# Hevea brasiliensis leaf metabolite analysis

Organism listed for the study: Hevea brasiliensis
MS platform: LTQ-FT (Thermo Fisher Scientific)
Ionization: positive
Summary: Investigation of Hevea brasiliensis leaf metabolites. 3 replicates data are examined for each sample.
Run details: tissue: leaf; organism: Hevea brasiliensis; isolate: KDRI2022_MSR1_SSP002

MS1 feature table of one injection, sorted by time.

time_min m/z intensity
27.46 249.206 9.7e3
27.46 610.212 9.4e3
27.46 612.209 8.9e3
27.46 591.205 8.5e3
27.46 405.207 7.2e3
27.46 305.136 6.3e3
27.46 562.342 4.5e3
27.46 415.448 3.1e3
27.46 313.992 2.9e3
27.50 844.459 3.2e3
27.56 820.980 3.9e3
27.59 773.214 9.2e3
27.59 415.198 9.1e3
27.59 815.993 7.9e3
27.59 311.001 7.0e3
27.59 541.281 6.2e3
27.59 305.142 6.1e3
27.59 822.396 5.7e3
27.59 249.205 4.2e3
27.59 469.339 3.4e3
27.59 553.588 3.4e3
27.59 257.162 2.9e3
27.62 271.189 1.8e4
27.62 380.022 1.6e4
27.62 309.991 9.5e3
27.62 304.634 8.1e3
27.62 812.992 8.0e3
27.62 208.039 7.4e3
27.62 405.208 6.6e3
27.62 405.196 6.3e3
27.62 405.447 5.7e3
27.62 812.421 5.3e3
27.62 266.233 5.1e3
27.62 608.275 4.4e3
27.62 551.854 3.0e3
27.62 625.250 2.8e3
27.65 365.084 1.5e4
27.65 235.183 1.1e4
27.65 405.459 5.5e3
27.65 360.129 5.1e3
